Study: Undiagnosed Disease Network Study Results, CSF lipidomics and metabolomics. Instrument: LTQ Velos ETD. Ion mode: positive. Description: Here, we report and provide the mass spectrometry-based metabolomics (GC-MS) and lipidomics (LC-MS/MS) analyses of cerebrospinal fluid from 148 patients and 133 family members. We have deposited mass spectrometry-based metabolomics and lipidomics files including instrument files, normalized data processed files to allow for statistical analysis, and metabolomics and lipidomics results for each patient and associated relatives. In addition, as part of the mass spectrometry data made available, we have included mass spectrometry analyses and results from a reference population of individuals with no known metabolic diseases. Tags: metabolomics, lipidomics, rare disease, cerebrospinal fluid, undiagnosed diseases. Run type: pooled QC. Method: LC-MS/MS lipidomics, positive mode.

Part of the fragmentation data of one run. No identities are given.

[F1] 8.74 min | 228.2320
82.026 [117]
95.004 [85]
112.132 [53]
113.089 [195]
130.011 [126]
135.082 [97]
144.177 [421]
150.107 [137]
169.143 [59]
175.145 [249]
186.201 [252]
193.243 [412]
198.171 [206]
205.013 [296]
210.218 [999]
211.199 [709]

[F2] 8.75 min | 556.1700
196.972 [40]
283.096 [145]
313.236 [999]
328.877 [54]
371.222 [111]
372.288 [40]
373.217 [454]
421.652 [56]
480.479 [52]
493.564 [44]
496.214 [86]
498.302 [87]
501.144 [411]
521.203 [112]
538.278 [133]
539.353 [566]

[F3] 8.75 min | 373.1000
109.083 [43]
133.132 [40]
149.045 [58]
149.073 [41]
266.999 [131]
267.999 [156]
268.996 [700]
283.049 [116]
283.266 [70]
285.009 [279]
286.010 [255]
287.007 [999]
301.061 [81]
315.753 [54]
341.030 [55]
357.068 [964]
363.354 [48]

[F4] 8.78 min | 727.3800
427.110 [146]
428.060 [118]
471.145 [146]
499.208 [130]
561.198 [115]
582.871 [144]
597.300 [185]
615.459 [216]
641.585 [137]
645.837 [113]
650.472 [106]
651.364 [157]
654.708 [147]
667.428 [321]
669.402 [999]
670.214 [106]
671.284 [257]
683.658 [252]
691.507 [204]
695.582 [294]
709.390 [478]
710.592 [167]

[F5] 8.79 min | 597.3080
184.085 [219]
219.211 [422]
339.240 [249]
387.300 [439]
455.153 [736]
479.213 [202]
497.154 [308]
499.198 [219]
507.315 [475]
512.352 [244]
520.149 [196]
521.373 [210]
536.190 [681]
537.100 [905]
537.968 [311]
539.212 [606]
552.118 [375]
553.115 [236]
561.238 [343]
578.531 [715]
579.347 [999]
580.589 [594]

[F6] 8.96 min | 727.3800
377.202 [110]
471.136 [168]
500.247 [80]
573.411 [361]
597.313 [136]
615.435 [173]
642.039 [228]
642.711 [85]
643.320 [108]
654.363 [121]
666.704 [196]
667.524 [602]
668.538 [265]
669.379 [999]
670.139 [106]
681.225 [138]
691.423 [182]
692.338 [103]
694.503 [78]
695.642 [86]
709.386 [588]
710.459 [177]

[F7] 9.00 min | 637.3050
337.024 [72]
353.187 [43]
393.086 [157]
469.117 [47]
525.179 [383]
581.242 [999]
637.300 [110]

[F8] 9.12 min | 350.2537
143.061 [65]
144.110 [57]
171.091 [999]
218.141 [887]
332.192 [69]

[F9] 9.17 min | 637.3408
165.031 [127]
241.063 [72]
297.125 [117]
353.188 [999]
525.159 [44]
525.222 [237]
581.283 [954]
637.343 [982]

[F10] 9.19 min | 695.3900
353.188 [82]
581.279 [152]
637.342 [999]
695.394 [458]

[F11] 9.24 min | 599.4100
133.086 [510]
134.090 [41]
142.058 [42]
163.112 [41]
177.112 [130]
219.174 [975]
220.178 [999]
221.181 [408]
543.190 [81]

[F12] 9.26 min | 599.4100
219.135 [917]
220.128 [999]
221.119 [400]
525.210 [46]
526.195 [117]
580.842 [161]
581.533 [981]
582.393 [815]

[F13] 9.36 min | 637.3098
165.031 [62]
337.024 [125]
353.188 [250]
393.086 [263]
469.117 [64]
525.179 [491]
581.240 [999]

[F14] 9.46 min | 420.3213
121.058 [101]
123.129 [72]
127.017 [77]
171.119 [74]
181.137 [161]
278.291 [138]
333.228 [93]
335.172 [65]
338.949 [63]
357.277 [104]
360.264 [131]
361.235 [113]
362.164 [100]
363.265 [78]
377.150 [75]
384.345 [121]
385.155 [118]
401.380 [187]
402.279 [557]
403.198 [999]
411.420 [74]
412.027 [129]

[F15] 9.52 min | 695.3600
184.083 [860]
317.350 [186]
341.248 [125]
365.278 [187]
385.278 [175]
457.311 [201]
560.514 [228]
565.241 [178]
575.402 [162]
610.720 [424]
621.372 [697]
635.367 [836]
637.470 [816]
639.328 [406]
650.506 [131]
651.450 [128]
659.335 [712]
660.437 [134]
665.410 [242]
667.365 [193]
677.432 [999]
678.395 [125]

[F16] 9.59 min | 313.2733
81.083 [256]
83.113 [235]
95.111 [340]
97.078 [185]
109.120 [314]
123.097 [246]
125.153 [116]
137.139 [175]
139.125 [61]
165.117 [93]
221.246 [123]
239.221 [767]
253.172 [48]
257.277 [999]
267.160 [41]
285.316 [51]
295.132 [162]

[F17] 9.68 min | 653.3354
181.026 [239]
329.097 [55]
369.183 [999]
409.064 [62]
447.170 [320]
541.158 [215]
597.219 [372]
621.311 [64]

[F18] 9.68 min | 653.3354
369.184 [999]
447.184 [283]
597.257 [492]

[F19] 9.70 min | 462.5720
143.082 [430]
144.066 [55]
145.072 [999]
162.098 [110]

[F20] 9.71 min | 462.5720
143.082 [406]
145.041 [999]
146.032 [41]
444.822 [237]

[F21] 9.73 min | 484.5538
417.510 [5]
467.319 [12]
484.554 [999]

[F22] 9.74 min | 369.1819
181.035 [541]
228.273 [29]
229.241 [23]
309.137 [37]
350.355 [137]
351.307 [118]
369.187 [999]

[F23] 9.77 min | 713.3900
369.152 [73]
370.169 [120]
371.209 [58]
653.425 [100]
654.386 [630]
655.345 [999]

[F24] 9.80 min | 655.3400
117.010 [120]
181.026 [643]
182.029 [135]
245.094 [68]
283.110 [73]
311.144 [67]
312.143 [74]
313.121 [231]
354.191 [100]
355.191 [63]
368.207 [81]
369.182 [841]
370.186 [999]
371.188 [926]
447.170 [196]
448.173 [427]
449.175 [346]
543.191 [738]
598.278 [201]
599.263 [569]
623.318 [120]
655.343 [991]

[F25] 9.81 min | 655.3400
369.200 [494]
370.183 [999]
371.180 [933]
447.155 [115]
448.203 [302]
449.192 [286]
598.337 [134]
599.270 [673]
623.418 [59]
638.429 [80]

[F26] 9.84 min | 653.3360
181.026 [245]
369.183 [999]
447.170 [306]
597.274 [75]
621.311 [63]
653.337 [126]

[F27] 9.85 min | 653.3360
369.182 [999]
447.202 [260]
597.297 [202]

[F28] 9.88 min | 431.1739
161.033 [859]
179.036 [178]
224.994 [420]
243.005 [57]
255.085 [48]
279.112 [62]
311.155 [80]
319.063 [385]
335.175 [222]
357.079 [43]
375.107 [999]
413.230 [41]

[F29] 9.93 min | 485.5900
125.093 [24]
167.081 [7]
185.114 [63]
485.588 [999]

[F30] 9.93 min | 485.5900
125.150 [56]
185.114 [134]
424.787 [60]
426.658 [66]
427.346 [999]
467.501 [86]
468.355 [48]

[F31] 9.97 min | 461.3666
136.106 [43]
162.111 [199]
163.095 [43]
163.117 [664]
164.101 [48]
191.112 [81]
204.099 [53]
205.105 [999]
206.111 [994]
223.138 [632]
400.341 [55]
401.347 [218]

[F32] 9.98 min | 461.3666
205.147 [215]
206.111 [173]
223.134 [999]
400.328 [71]
401.349 [203]
428.381 [285]
429.297 [726]
442.397 [121]
443.356 [161]

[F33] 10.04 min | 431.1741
130.004 [184]
161.017 [626]
163.082 [49]
164.194 [45]
179.035 [187]
215.068 [50]
224.986 [350]
255.139 [52]
279.202 [60]
311.256 [379]
312.317 [79]
319.264 [999]
335.274 [198]
342.169 [50]
343.014 [237]
371.272 [44]
375.099 [874]
402.388 [320]
403.454 [146]
412.434 [86]
413.290 [180]
414.379 [59]

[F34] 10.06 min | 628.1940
223.041 [749]
225.121 [64]
297.089 [43]
355.070 [205]
371.096 [999]
389.121 [148]
413.301 [43]
415.167 [83]
445.188 [431]
448.261 [52]
543.299 [46]
568.352 [57]
592.011 [73]
593.176 [622]
610.244 [215]
611.464 [332]
619.358 [74]

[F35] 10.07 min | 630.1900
207.062 [419]
223.222 [901]
224.185 [358]
225.229 [448]
357.123 [535]
371.159 [776]
372.139 [588]
373.139 [999]
377.328 [113]
445.178 [488]
446.161 [239]
447.195 [737]
498.081 [107]
520.696 [122]
526.773 [176]
545.408 [223]
570.220 [166]
595.318 [698]
599.720 [149]
610.771 [144]
612.265 [397]
613.274 [368]

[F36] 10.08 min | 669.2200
279.123 [54]
447.105 [135]
525.373 [57]
557.346 [66]
569.397 [51]
575.628 [57]
579.474 [111]
582.484 [441]
584.316 [147]
587.136 [58]
595.644 [54]
609.212 [178]
610.524 [48]
611.338 [129]
613.266 [999]
624.739 [49]
625.361 [51]
633.362 [54]
651.304 [393]
652.320 [84]
653.226 [60]
654.737 [59]

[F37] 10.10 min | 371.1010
149.045 [80]
266.999 [664]
268.979 [41]
281.051 [109]
285.010 [999]
299.062 [68]
355.070 [850]

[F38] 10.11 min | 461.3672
162.110 [195]
163.094 [48]
163.117 [620]
164.101 [48]
191.112 [64]
204.099 [68]
205.105 [999]
206.111 [919]
223.138 [532]
400.340 [52]
401.346 [186]

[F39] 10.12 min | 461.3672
205.108 [208]
206.089 [156]
222.189 [53]
223.137 [999]
400.324 [72]
401.345 [165]
428.350 [252]
429.347 [708]
442.400 [106]
443.369 [155]

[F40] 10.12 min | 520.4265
137.057 [42]
180.941 [80]
281.979 [107]
408.314 [61]
434.825 [42]
460.225 [93]
461.228 [198]
462.385 [197]
484.756 [68]
485.564 [55]
502.275 [260]
503.355 [999]
504.189 [239]

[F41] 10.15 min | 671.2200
255.288 [280]
373.438 [287]
393.368 [460]
420.851 [528]
445.277 [333]
449.098 [625]
453.712 [373]
469.078 [790]
471.087 [325]
525.371 [499]
549.506 [365]
562.358 [276]
583.185 [277]
584.417 [871]
597.268 [560]
611.143 [463]
612.761 [341]
615.479 [897]
627.455 [551]
629.404 [999]
653.375 [516]
654.749 [408]

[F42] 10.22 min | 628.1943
206.973 [96]
223.086 [691]
297.130 [123]
355.202 [80]
371.120 [999]
445.048 [443]
519.104 [42]
591.491 [74]
592.119 [53]
593.133 [345]
610.878 [411]

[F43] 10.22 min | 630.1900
207.061 [155]
223.115 [510]
223.942 [134]
282.898 [46]
297.112 [73]
355.232 [163]
356.213 [94]
371.122 [286]
372.305 [402]
373.039 [525]
390.028 [134]
403.365 [53]
441.227 [53]
447.203 [347]
568.289 [90]
593.873 [168]
595.202 [999]
613.279 [439]

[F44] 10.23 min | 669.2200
185.977 [118]
277.109 [156]
346.688 [166]
445.079 [184]
447.009 [146]
472.137 [118]
477.133 [110]
501.384 [110]
518.927 [119]
539.452 [347]
555.429 [136]
581.385 [141]
582.317 [999]
593.343 [154]
605.054 [102]
609.130 [317]
611.241 [206]
613.322 [739]
623.337 [170]
624.268 [107]
651.410 [492]
661.043 [195]

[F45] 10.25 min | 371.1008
149.045 [55]
266.999 [692]
268.977 [46]
281.052 [122]
285.010 [999]
299.062 [59]
355.070 [851]

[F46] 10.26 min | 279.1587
149.023 [999]
279.156 [69]

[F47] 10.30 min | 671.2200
283.157 [142]
311.291 [136]
349.330 [158]
413.407 [130]
429.783 [153]
449.063 [266]
483.279 [135]
511.342 [244]
541.396 [321]
553.393 [135]
566.667 [208]
586.305 [327]
595.610 [129]
611.164 [513]
613.350 [399]
614.417 [136]
615.288 [505]
625.382 [307]
628.202 [207]
652.552 [161]
653.508 [999]
654.561 [209]

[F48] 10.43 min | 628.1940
311.341 [93]
371.158 [71]
372.321 [135]
383.320 [115]
415.303 [293]
470.304 [76]
520.809 [73]
539.318 [89]
543.023 [327]
552.157 [68]
565.080 [88]
568.175 [416]
568.898 [144]
570.287 [303]
584.000 [102]
584.994 [78]
590.340 [70]
592.437 [144]
593.408 [156]
609.786 [139]
610.522 [759]
611.510 [999]

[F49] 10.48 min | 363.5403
90.126 [999]
97.025 [250]
114.971 [218]
127.885 [266]
204.148 [212]
225.927 [196]
255.003 [213]
258.999 [262]
299.676 [198]
346.429 [316]
346.661 [279]

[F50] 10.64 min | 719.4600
135.080 [131]
136.083 [58]
149.096 [59]
184.073 [93]
191.143 [999]
192.146 [731]
193.149 [153]
551.173 [88]
607.236 [767]
663.299 [210]

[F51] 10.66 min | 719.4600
645.521 [65]
646.408 [178]
663.365 [139]
702.394 [999]

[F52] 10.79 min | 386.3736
124.124 [63]
145.123 [61]
183.074 [58]
197.203 [80]
239.241 [68]
255.196 [93]
256.163 [69]
323.157 [87]
324.119 [75]
326.392 [159]
327.189 [104]
329.367 [95]
331.291 [126]
341.186 [65]
342.171 [84]
343.074 [63]
345.300 [206]
350.309 [71]
351.244 [105]
358.362 [120]
368.289 [719]
369.252 [999]

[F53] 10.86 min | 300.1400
168.157 [91]
202.108 [46]
237.196 [54]
240.155 [76]
242.127 [55]
255.297 [171]
264.245 [72]
267.321 [44]
268.176 [51]
282.246 [506]
283.182 [999]
291.795 [49]

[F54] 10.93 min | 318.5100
95.084 [999]
107.129 [56]
125.105 [49]
138.167 [69]
153.104 [53]
299.364 [43]

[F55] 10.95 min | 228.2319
99.051 [15]
100.087 [33]
116.156 [48]
126.111 [16]
143.145 [16]
144.104 [49]
152.957 [19]
168.165 [56]
169.139 [47]
178.213 [29]
182.023 [35]
187.138 [37]
187.936 [16]
199.117 [14]
210.153 [142]
211.142 [312]
211.759 [13]
228.234 [999]

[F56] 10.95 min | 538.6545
132.096 [414]
132.118 [242]
146.111 [515]
206.155 [999]
238.181 [111]

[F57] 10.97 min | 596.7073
91.913 [154]
132.095 [176]
146.111 [362]
173.092 [144]
186.059 [389]
191.863 [156]
206.155 [999]
217.924 [170]
258.723 [164]
277.953 [392]
278.853 [234]
296.862 [208]
413.111 [182]
435.199 [166]
454.763 [168]
519.401 [181]

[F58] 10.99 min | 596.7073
536.362 [52]
537.610 [138]
538.651 [999]
578.410 [117]
579.449 [73]

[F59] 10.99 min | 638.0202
337.026 [56]
366.995 [41]
393.087 [161]
394.089 [64]
525.177 [253]
526.182 [312]
574.540 [41]
581.241 [571]
582.246 [999]

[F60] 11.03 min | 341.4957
159.008 [146]
171.024 [186]
181.024 [236]
183.077 [150]
185.007 [193]
186.926 [167]
209.079 [489]
223.129 [156]
237.154 [289]
243.143 [199]
253.072 [262]
257.095 [229]
267.015 [445]
269.041 [174]
271.072 [267]
281.197 [440]
283.124 [206]
285.147 [255]
297.229 [157]
299.273 [263]
305.138 [205]
323.150 [999]

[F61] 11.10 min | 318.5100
79.024 [80]
80.079 [100]
95.134 [925]
111.128 [999]
112.148 [82]
143.173 [123]
174.178 [58]
256.223 [56]
300.961 [78]

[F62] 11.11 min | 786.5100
350.336 [34]
374.187 [28]
467.160 [21]
468.177 [43]
469.551 [19]
502.248 [23]
504.547 [21]
533.255 [220]
568.407 [80]
629.536 [34]
656.598 [24]
657.298 [28]
701.416 [23]
726.495 [21]
728.672 [49]
730.488 [27]
748.253 [21]
750.533 [24]
768.510 [62]
769.529 [65]
772.558 [38]
786.505 [999]

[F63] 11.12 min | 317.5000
95.126 [999]
107.135 [99]
127.158 [327]
142.012 [210]
143.189 [101]
189.051 [104]
191.234 [273]
203.201 [79]
231.964 [114]
258.313 [77]
260.091 [115]
273.295 [183]
275.197 [113]
299.350 [332]
